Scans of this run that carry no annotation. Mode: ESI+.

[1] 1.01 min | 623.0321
> 50 %: 540.0095; 623.0333 | 10–50 %: 289.9362; 309.9521; 331.9525; 351.9605; 393.9740; 413.9796; 457.9858; 475.9961; 477.9933; 496.0028; 541.0062; 558.0185

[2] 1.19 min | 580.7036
> 50 %: 130.0511; 147.0744; 201.1234 | 10–50 %: 129.1018; 185.0561; 202.1238; 217.0768; 227.0626; 245.0791; 256.0930; 262.1071; 342.1401; 355.1576; 441.1905

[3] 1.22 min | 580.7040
> 50 %: 147.0769; 201.1240 | 10–50 %: 102.0601; 129.1023; 130.0549; 185.0529; 202.1270; 203.0621; 228.1019; 229.1193; 245.0753; 262.1071; 408.1622; 484.2085

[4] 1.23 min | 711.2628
> 50 %: 167.0821; 227.1016; 296.1207; 344.1797; 413.2041 | 10–50 %: 229.1176; 250.1175; 297.1211; 298.1791; 321.1515; 450.1982; 478.1970; 613.2827; 711.2597

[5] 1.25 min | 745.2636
> 50 %: 199.0710; 328.1232; 387.1534; 397.1344; 415.1420 | 10–50 %: 155.1041; 165.1011; 244.1259; 297.0489; 399.1888; 426.0773; 474.2036; 482.2224; 513.1160

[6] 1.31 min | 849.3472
> 50 %: 245.0771; 475.1675 | 10–50 %: 231.0994; 242.1526; 262.1031; 346.1418; 358.1588; 375.1940; 447.1716; 457.1559; 588.2548; 589.2493; 716.2993; 849.3593

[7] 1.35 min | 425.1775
> 50 %: 203.1047; 231.0970; 245.0773; 346.1258 | 10–50 %: 102.0602; 129.0992; 181.0599; 199.0635; 201.1225; 227.0645; 244.0890; 249.1638; 262.1056; 328.1093

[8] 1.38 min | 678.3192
> 50 %: 244.1268; 322.1142; 417.1877; 435.1972; 678.3141 | 10–50 %: 227.1046; 235.0805; 304.1140; 323.1172; 332.1416; 357.2137; 389.1883; 407.1972; 418.1944

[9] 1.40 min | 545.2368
> 50 %: 125.0713; 159.0911; 256.1467; 283.1063 | 10–50 %: 101.0733; 130.0490; 185.0561; 186.0952; 203.1042; 244.1318; 256.1068; 262.0995; 284.0594; 284.1147

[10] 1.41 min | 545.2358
> 50 %: 125.0691; 159.0913; 256.1455; 283.1020; 284.1379 | 10–50 %: 127.0865; 203.1015; 226.1523; 257.1449; 284.1117; 285.0873; 399.1596; 431.1618; 545.2386

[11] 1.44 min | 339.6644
> 50 %: 235.0826; 304.1033; 322.1117 | 10–50 %: 110.0707; 129.1021; 130.0521; 147.0785; 155.0874; 165.0799; 181.1161; 200.0739; 217.0690; 236.0900; 305.1229

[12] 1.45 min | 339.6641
> 50 %: 235.0857; 304.1071; 305.1079; 322.1190 | 10–50 %: 109.0633; 110.0742; 139.0533; 178.0830; 190.0683; 193.0733; 228.1115; 239.1129; 244.1319; 323.1312

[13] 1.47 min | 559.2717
> 50 %: 244.1301 | 10–50 %: 130.0538; 147.0743; 245.1341; 300.1953; 307.1249; 357.2038 | ≤ 10 %: 102.0522; 157.0607; 157.0974; 186.0806; 231.0592; 298.1162; 477.0772

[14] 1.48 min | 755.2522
> 50 %: 296.1234; 344.1792; 365.1472; 413.2024; 639.2562 | 10–50 %: 167.0826; 199.1074; 249.1218; 268.1235; 345.1819; 393.1352; 440.2105; 522.2090; 657.2719

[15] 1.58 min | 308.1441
> 50 %: 129.1038; 199.1082; 222.1278 | 10–50 %: 140.0043; 150.0567; 171.0929; 181.0969; 205.0990; 223.1044; 240.1334; 261.1279; 268.1357; 274.1766; 286.1409

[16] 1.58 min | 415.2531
> 50 %: 169.1321; 183.1501; 303.0971 | 10–50 %: 125.0808; 143.1196; 144.0839; 159.0901; 197.1243; 211.1420; 219.1124; 219.1290; 256.1514; 284.1337; 316.1837

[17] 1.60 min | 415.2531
> 50 %: 183.1500; 211.1427; 303.0982; 316.1869 | 10–50 %: 125.0727; 159.0912; 169.1352; 170.0606; 197.1297; 211.1273; 219.1336; 220.1172; 256.1417; 317.1956

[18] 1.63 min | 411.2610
> 50 %: 213.1246 | 10–50 %: 116.0732; 214.1273 | ≤ 10 %: 171.1481; 228.0773

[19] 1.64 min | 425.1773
> 50 %: 203.1057; 245.0794; 346.1281 | 10–50 %: 134.0486; 197.1334; 204.1046; 227.0665; 231.0990; 244.0910; 262.1071; 271.1613; 314.1782; 328.1141; 341.1461

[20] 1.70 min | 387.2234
> 50 %: 229.1546 | 10–50 %: 129.1000; 131.0824; 230.1597 | ≤ 10 %: 132.0921; 157.1047; 171.1092; 195.0265; 218.1353; 258.1062; 258.1475; 317.1788; 358.1636; 378.2055

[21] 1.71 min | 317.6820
> 50 %: 129.1020; 142.0874; 244.1306 | 10–50 %: 102.0570; 116.0733; 130.0526; 130.0632; 136.0760; 148.0597; 171.0929; 188.0724; 197.1297; 199.1143; 227.0980

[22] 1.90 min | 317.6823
> 50 %: 129.1022; 244.1282 | 10–50 %: 119.0516; 130.0529; 136.0760; 142.0840; 147.0787; 148.0615; 210.1622; 226.1527; 227.1083; 245.1326; 256.1656; 292.1606

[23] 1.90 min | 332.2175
> 50 %: 187.1452 | 10–50 %: 98.0622; 143.1163 | ≤ 10 %: 111.0587; 114.1038; 153.0626; 168.0656; 169.0321; 171.1236; 181.0622; 188.0671; 189.0633; 251.1158; 312.1512

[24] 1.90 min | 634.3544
> 50 %: 244.1273 | 10–50 %: 129.0990; 147.0733; 187.1440; 227.1009; 227.1331; 229.1159; 245.1277; 256.1598; 292.1670; 343.1985; 344.1837; 481.1867; 634.3604

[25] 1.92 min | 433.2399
> 50 %: 336.1895 | 10–50 %: 117.0707; 129.1095; 163.0850; 175.0710; 175.1153; 185.0921; 207.0744; 231.1111; 235.1151; 245.1135; 265.1473; 321.1881; 337.1799

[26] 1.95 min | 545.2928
> 50 %: 244.1261; 373.1667 | 10–50 %: 115.0887; 147.0723; 214.1337; 226.1172; 227.0990; 245.1286; 258.1108; 259.0885; 277.1230; 300.1546; 328.1471; 357.1644

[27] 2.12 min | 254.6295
> 50 %: 110.0723 | 10–50 %: 120.0829; 141.1031; 154.0394; 198.0680; 209.1023; 227.1168; 228.1220 | ≤ 10 %: 111.0846; 112.1139; 132.1128; 135.1068; 166.0544; 171.0819

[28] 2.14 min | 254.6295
> 50 %: 110.0739; 227.1098 | 10–50 %: 136.0814; 143.1156; 166.0620; 167.1163; 195.1132; 204.0258; 209.1092; 210.0172; 217.1242; 237.0969; 245.1505; 247.1104

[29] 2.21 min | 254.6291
> 50 %: 110.0731 | 10–50 %: 96.0482; 110.0463; 110.0958; 111.0733; 120.0829; 143.1169; 156.0830; 159.0991; 166.0586; 194.0971; 210.1010; 227.1125; 234.1232

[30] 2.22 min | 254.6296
> 50 %: 110.0716; 227.1124 | 10–50 %: 111.0722; 143.1208; 164.0859; 166.0598; 195.1083; 224.1528; 251.1491 | ≤ 10 %: 156.0751; 167.0447; 190.1082; 235.1537; 241.0444

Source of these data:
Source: Vibrio coralliilyticus
MS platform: maXis
Study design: Oculina patagonica corals and the pathogens Vibrio mediterranei and Vibrio coralliilyticus were studied alone and together, in petri-dish cultures and in coral experiments at 20 and 28 °C. Corals were uninfected, infected, or exposed to vibrios enclosed in dialysis membranes. The aim was to see how Vibrio competition changes coral metabolomes.
This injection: method: C18 reversed phase, ESI positive, maXis Q-TOF; material: bacterial culture; setting: 28 °C; treatment: monoculture
Study: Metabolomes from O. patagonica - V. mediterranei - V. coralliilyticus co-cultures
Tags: Coral, vibrio, Coral bleaching
Repository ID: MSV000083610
